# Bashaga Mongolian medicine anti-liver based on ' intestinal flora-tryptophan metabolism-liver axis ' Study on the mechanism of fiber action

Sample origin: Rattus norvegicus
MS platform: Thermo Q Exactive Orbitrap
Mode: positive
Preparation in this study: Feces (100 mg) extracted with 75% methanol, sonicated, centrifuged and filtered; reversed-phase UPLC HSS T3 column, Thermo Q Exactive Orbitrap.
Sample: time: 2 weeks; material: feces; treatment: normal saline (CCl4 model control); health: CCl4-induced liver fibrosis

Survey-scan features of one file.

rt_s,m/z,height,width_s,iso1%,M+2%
334,226.123,1.3e6,7,-,-
334,450.406,1.3e6,11,-,-
334,464.320,1.2e6,13,33,-
334,351.337,1.1e6,7,-,-
334,172.170,5.8e5,11,-,-
334,399.213,4.7e5,11,-,-
334,333.206,4.6e5,11,-,-
334,388.306,4.4e5,17,-,-
334,405.314,2.3e5,17,-,-
334,447.310,2.2e5,50,-,-
334,497.325,1.8e5,17,-,-
334,170.981,1.7e5,78,-,-
334,237.185,1.4e5,19,-,-
336,284.331,2.0e6,17,21,-
336,337.252,1.3e6,9,23,-
336,396.311,1.3e6,6,-,-
336,335.220,9.2e5,17,-,-
336,389.269,8.4e5,11,-,-
336,316.321,4.9e5,11,-,-
336,301.253,4.5e5,9,-,-
336,415.212,4.4e5,11,-,-
336,293.248,4.3e5,26,-,-
336,470.332,4.3e5,17,-,-
336,137.060,4.3e5,11,-,-
336,283.242,4.0e5,11,-,-
336,163.076,2.4e5,15,-,-
336,180.081,2.3e5,9,-,-
336,365.231,1.7e5,13,-,-
336,201.235,1.5e5,78,-,-
336,289.180,1.4e5,17,-,-
336,211.133,1.3e5,17,-,-
338,315.253,2.2e6,9,-,-
338,356.280,1.6e6,7,-,-
338,572.364,1.3e6,15,36,-
338,397.163,7.8e5,9,-,-
338,261.222,5.8e5,9,-,-
338,329.248,3.2e5,11,-,-
338,577.320,2.9e5,13,-,-
338,383.328,2.8e5,9,-,-
338,513.320,2.6e5,13,-,-
338,108.518,1.5e5,71,-,-
338,628.354,1.4e5,9,-,-
338,137.133,1.3e5,15,-,-
338,488.345,1.3e5,11,-,-
341,382.244,1.1e6,13,19,-
341,582.343,1.1e6,9,42,-
341,245.226,5.7e5,15,-,-
341,369.348,5.2e5,11,-,-
341,332.316,5.1e5,11,-,-
341,540.265,4.1e5,9,-,-
341,307.263,3.4e5,11,-,-
341,387.199,2.8e5,13,-,-
341,243.211,2.3e5,15,-,-
341,112.520,2.0e5,28,-,-
341,179.143,1.9e5,28,-,-
341,165.128,1.5e5,24,-,-
343,263.237,1.9e6,15,19,-
343,339.251,1.7e6,15,18,-
343,281.248,1.3e6,17,-,-
343,385.238,7.6e5,9,-,-
343,284.295,5.4e5,15,-,-
343,277.144,3.3e5,9,-,-
345,441.373,2.0e6,9,30,-
345,317.248,1.1e6,9,-,-
345,311.258,1.0e6,19,23,-
345,407.331,8.7e5,11,-,-
345,489.231,6.1e5,9,-,-
345,102.536,4.8e5,115,-,-
345,406.343,4.6e5,9,-,-
345,272.295,4.5e5,17,-,-
345,367.300,4.3e5,9,-,-
345,424.366,3.5e5,11,-,-
345,507.270,3.2e5,19,-,-
345,329.269,3.0e5,13,-,-
345,554.432,2.0e5,11,-,-
345,231.175,1.6e5,24,-,-
345,121.029,1.3e5,61,-,-
345,545.323,1.3e5,24,-,-
347,443.352,1.6e6,11,33,-
347,333.167,1.4e6,9,-,-
347,369.262,1.4e6,19,24,-
347,467.277,1.2e6,17,26,-
347,441.337,1.1e6,13,-,-
347,313.274,9.4e5,17,19,-
347,237.112,8.2e5,9,-,-
347,209.118,7.1e5,9,-,-
347,415.321,5.5e5,41,-,-
347,199.988,5.0e5,182,-,-
347,293.175,4.9e5,9,-,-
347,177.164,4.9e5,9,-,-
347,189.164,4.6e5,15,-,-
347,554.281,4.3e5,13,27,-
347,642.370,3.9e5,24,-,-
347,429.337,3.3e5,13,-,-
347,347.279,2.9e5,13,-,-
347,207.175,2.9e5,15,-,-
347,483.345,2.8e5,9,-,-
347,219.138,2.2e5,15,-,-
347,217.195,2.0e5,9,-,-
347,199.148,1.8e5,30,-,-
347,265.180,1.7e5,39,-,-
347,248.149,1.7e5,20,-,-
347,191.179,1.6e5,9,-,-
347,181.086,1.5e5,13,-,-
347,261.185,1.3e5,24,-,-
349,439.321,2.2e6,9,28,-
349,375.290,1.7e6,9,-,-
349,448.325,1.3e6,9,31,-
349,488.317,1.1e6,9,33,-
349,716.370,9.6e5,11,26,-
349,339.268,8.4e5,15,24,-
349,449.267,6.7e5,19,29,-
349,485.288,6.5e5,22,28,-
349,410.218,4.9e5,9,-,-
349,317.269,4.6e5,13,-,-
349,721.325,4.4e5,13,39,-
349,153.011,4.2e5,256,-,-
349,200.228,3.7e5,50,-,-
349,804.458,3.4e5,20,53,-
349,435.326,2.1e5,11,-,-
349,393.314,1.7e5,28,-,-
349,130.154,1.5e5,63,-,-
349,199.170,1.3e5,15,-,-
351,256.300,2.1e6,11,18,-
351,453.336,1.6e6,9,34,-
351,335.258,1.1e6,9,-,-
351,464.320,1.1e6,9,35,-
351,471.347,1.1e6,13,34,-
351,647.509,1.0e6,22,39,-
351,669.491,9.4e5,7,37,-
351,448.244,8.3e5,7,-,-
351,285.243,7.4e5,13,-,-
351,401.232,6.4e5,11,-,-
351,110.522,4.4e5,26,-,-
351,441.225,3.0e5,9,-,-
351,409.256,2.7e5,15,-,-
351,531.330,2.1e5,56,-,-
351,519.314,2.0e5,17,-,-
354,307.227,4.9e5,11,-,-
354,365.230,2.7e5,9,-,-
354,809.414,1.8e5,19,-,-
354,416.324,1.6e5,32,-,-
354,325.237,1.3e5,19,-,-
356,418.332,1.7e6,9,32,-
356,459.348,7.6e5,11,-,-
356,343.263,7.2e5,9,-,-
356,487.342,7.1e5,11,-,-
356,528.318,5.3e5,24,41,-
356,289.180,4.8e5,9,-,-
356,427.356,3.7e5,26,-,-
356,598.337,3.0e5,13,-,-
356,532.369,1.9e5,15,-,-
356,574.320,1.6e5,9,-,-
356,205.123,1.3e5,19,-,-
358,337.253,1.2e6,9,-,-
358,575.490,9.2e5,11,-,-
358,427.321,7.6e5,11,30,-
358,407.302,7.5e5,9,-,-
358,505.412,6.7e5,11,38,-
358,266.284,6.0e5,9,-,-
358,370.295,3.7e5,13,-,-
358,270.279,2.9e5,11,-,-
358,409.311,2.8e5,13,-,-
358,344.316,2.4e5,22,-,-
360,358.295,2.0e6,13,25,-
360,421.346,2.0e6,9,31,-
360,582.343,1.3e6,6,-,-
360,146.060,6.7e5,11,-,-
360,616.427,6.4e5,15,36,-
360,381.315,4.5e5,9,-,-
360,192.066,4.5e5,9,-,-
360,438.262,4.3e5,11,-,-
360,205.159,3.5e5,9,-,-
360,233.190,3.3e5,13,-,-
360,476.278,3.1e5,13,-,-
360,161.096,2.4e5,13,-,-
360,154.005,2.4e5,112,-,-
360,471.311,2.1e5,52,-,-
360,398.327,1.8e5,11,-,-
360,273.221,1.5e5,17,-,-
360,497.324,1.3e5,17,-,-
362,323.222,1.7e6,9,-,-
362,162.055,6.1e5,15,-,-
362,305.211,4.6e5,9,-,-
362,389.316,4.4e5,9,-,-
362,200.247,4.1e5,102,-,-
362,495.127,2.7e5,9,-,-
362,351.253,2.3e5,17,-,-
362,305.248,1.5e5,35,-,-
364,460.270,2.2e6,9,32,-
364,316.321,1.7e6,9,21,-
364,119.086,1.5e6,9,-,-
364,446.254,1.4e6,6,23,-
364,299.258,1.1e6,11,27,-
364,281.139,7.4e5,6,-,-
364,453.168,6.7e5,6,-,-
364,346.332,5.8e5,11,-,-
364,502.281,5.0e5,6,-,-
364,333.243,4.7e5,9,-,-
364,208.061,4.5e5,15,-,-
364,331.207,4.2e5,19,35,-
364,195.138,2.9e5,19,-,-
364,181.123,2.9e5,9,-,-
364,580.327,2.6e5,11,-,-
364,661.406,2.2e5,13,-,-
364,130.164,1.7e5,61,-,-
367,279.232,2.2e6,19,20,-
367,337.235,1.6e6,17,-,-
367,390.322,1.1e6,13,-,-
367,469.332,7.2e5,11,-,-
367,319.191,7.1e5,9,-,-
367,499.340,6.0e5,11,-,-
367,533.294,5.5e5,11,-,-
367,323.258,4.1e5,17,-,-
367,347.222,4.0e5,9,-,-
367,452.421,3.6e5,9,-,-
367,518.325,3.5e5,9,41,-
367,393.262,3.2e5,7,-,-
367,457.255,3.0e5,13,-,-
367,165.091,2.4e5,19,-,-
367,410.267,2.1e5,13,-,-
367,451.321,2.1e5,28,-,-
367,438.345,1.7e5,22,-,-
367,444.320,1.5e5,17,-,-
367,123.049,1.4e5,30,-,-
367,104.031,1.4e5,56,-,-
369,630.406,1.0e6,13,33,-
369,374.363,9.2e5,7,-,-
369,584.431,9.1e5,9,36,-
369,139.018,7.8e5,238,-,-
369,144.066,5.9e5,9,-,-
369,445.305,5.8e5,11,28,-
369,325.253,5.4e5,7,-,-
369,451.100,4.9e5,9,-,-
369,473.363,4.1e5,9,-,-
369,111.985,3.6e5,241,-,-
369,353.248,3.3e5,7,-,-
369,412.254,2.6e5,9,-,-
369,315.232,2.5e5,13,-,-
369,917.487,2.3e5,11,-,-
369,515.276,2.1e5,13,-,-
369,515.336,2.0e5,48,-,-
369,354.932,1.6e5,43,-,-
369,151.076,1.5e5,15,-,-
369,613.380,1.5e5,9,-,-
369,271.115,1.3e5,41,-,-
371,295.191,9.0e5,7,-,-
371,598.307,4.1e5,11,-,-
371,635.362,2.4e5,9,-,-
371,251.201,2.0e5,15,-,-
371,417.337,1.9e5,28,-,-
371,339.290,1.8e5,24,-,-
375,286.311,1.8e6,13,21,-
375,424.343,1.1e6,9,-,-
375,235.133,1.0e6,13,14,-
375,455.352,8.9e5,24,32,-
375,547.272,5.3e5,11,-,-
375,281.295,4.5e5,11,-,-
375,257.115,4.0e5,6,-,-
375,225.149,3.4e5,15,-,-
375,617.278,2.2e5,19,-,-
375,268.300,1.8e5,13,-,-
377,407.331,1.9e6,15,-,-
377,367.300,1.8e6,9,33,-
377,461.364,1.8e6,9,-,-
377,774.412,9.7e5,15,34,-
377,251.164,8.5e5,9,-,-
377,612.323,7.8e5,22,28,-
377,445.278,5.0e5,9,-,-
377,357.167,4.4e5,6,-,-
377,335.186,3.9e5,6,-,-
377,779.367,3.6e5,17,-,-
377,700.412,3.0e5,30,-,-
377,862.500,2.2e5,17,-,-
377,200.250,1.6e5,58,-,-
377,181.065,1.3e5,13,-,-
380,105.034,8.3e5,9,-,-
380,233.154,5.6e5,9,-,-
380,464.320,5.3e5,6,-,-
380,247.170,5.2e5,13,-,-
380,486.302,4.0e5,6,-,-
380,173.133,4.0e5,13,-,-
380,187.148,3.5e5,13,-,-
380,377.320,3.4e5,9,-,-
380,219.138,2.6e5,24,-,-
380,112.520,2.5e5,35,-,-
380,307.264,1.3e5,30,-,-
382,177.164,1.5e6,13,11,-
382,413.342,9.7e5,15,24,-
382,494.324,8.9e5,13,33,-
382,473.326,7.8e5,9,-,-
382,189.164,7.8e5,13,-,-
382,327.253,4.2e5,13,-,-
382,463.342,4.1e5,17,-,-
382,401.343,2.9e5,32,-,-
382,433.295,1.6e5,15,-,-
384,385.343,1.4e6,9,-,-
384,230.064,1.1e6,6,-,-
384,249.185,9.1e5,9,-,-
384,311.698,7.9e5,13,-,-
384,514.318,7.1e5,11,-,-
384,356.353,6.5e5,9,-,-
384,358.332,6.5e5,11,-,-
384,468.260,5.0e5,11,-,-
384,367.246,4.8e5,28,-,-
384,231.175,3.7e5,15,-,-
384,395.331,3.6e5,19,31,-
384,203.180,3.5e5,13,-,-
384,320.685,3.5e5,6,-,-
384,586.339,2.1e5,9,-,-
384,424.365,1.9e5,9,-,-
386,310.311,5.6e5,6,-,-
386,241.086,3.6e5,6,-,-
386,517.351,2.8e5,56,41,-
386,437.305,1.6e5,13,-,-
386,174.149,1.4e5,35,-,-
388,219.175,9.5e5,13,17,-
388,328.321,8.0e5,13,-,-
388,397.257,5.9e5,6,-,-
388,631.359,5.6e5,19,33,-
388,200.228,4.4e5,50,-,-
388,344.280,4.0e5,9,-,-
388,599.393,3.3e5,9,-,-
388,227.201,2.7e5,6,-,-
388,586.359,2.2e5,17,-,-
388,495.309,2.0e5,22,-,-
388,201.235,2.0e5,82,-,-
388,303.232,1.3e5,30,-,-
390,422.267,2.1e6,9,22,-
390,462.259,2.0e6,9,28,-
390,299.258,1.6e6,9,-,-
390,251.128,1.2e6,9,-,-
390,879.547,8.0e5,11,-,-
390,337.274,5.7e5,9,-,-
390,260.129,4.6e5,13,-,-
390,268.115,3.5e5,13,-,-
390,391.336,3.2e5,11,-,-
390,112.520,2.7e5,11,-,-
390,494.197,2.0e5,15,-,-
390,496.197,1.7e5,13,-,-
390,484.242,1.7e5,17,-,-
390,583.184,1.5e5,17,-,-
392,326.378,2.1e6,9,25,-
392,445.368,1.2e6,9,29,-
392,277.180,1.1e6,11,-,-
392,502.293,5.3e5,6,-,-
392,325.238,4.0e5,11,-,-
392,233.190,3.3e5,13,-,-
392,444.369,3.0e5,9,-,-
392,309.243,2.7e5,30,-,-
392,674.468,2.3e5,13,-,-
392,513.319,2.0e5,39,-,-
392,661.433,1.5e5,13,-,-
392,291.232,1.4e5,41,-,-
392,136.062,1.3e5,17,-,-
395,111.040,2.1e6,85,-,-
395,353.269,2.0e6,15,20,-
395,457.368,1.6e6,15,33,-
395,393.262,1.3e6,13,22,-
395,300.326,5.7e5,17,-,-
395,427.208,5.2e5,11,-,-
395,261.222,2.9e5,13,-,-
395,549.344,2.7e5,7,-,-
395,515.297,2.0e5,19,-,-
395,335.258,1.5e5,13,-,-
395,336.238,1.4e5,17,-,-
397,122.548,1.1e6,228,-,-
397,309.206,1.0e6,11,-,-
397,400.342,9.7e5,7,-,-
397,337.237,7.2e5,15,-,-
397,440.361,4.3e5,17,-,-
397,427.285,3.0e5,9,-,-
399,544.340,1.4e6,11,38,-
399,415.188,9.9e5,7,-,-
399,482.324,7.9e5,9,-,-
399,431.316,4.6e5,13,-,-
401,170.097,1.3e6,9,-,-
401,688.447,7.8e5,13,39,-
401,377.196,7.5e5,9,-,-
401,464.320,6.6e5,6,-,-
401,421.347,6.3e5,15,-,-
401,397.347,5.6e5,6,-,-
401,330.337,5.4e5,9,-,-
401,656.349,4.7e5,11,-,-
401,377.321,4.6e5,9,-,-
401,591.335,4.0e5,11,-,-
401,436.283,3.3e5,11,-,-
401,323.128,3.3e5,6,-,-
401,573.318,3.2e5,41,53,-
401,451.321,3.2e5,11,-,-
401,469.331,3.1e5,11,-,-
401,449.288,2.5e5,13,-,-
401,387.290,2.3e5,6,-,-
401,349.237,1.7e5,15,-,-
403,177.164,2.2e6,9,-,-
403,189.164,1.9e6,9,-,-
403,195.138,1.9e6,9,-,-
403,221.154,1.7e6,9,-,-
403,175.148,1.7e6,9,-,-
403,203.180,1.6e6,9,-,-
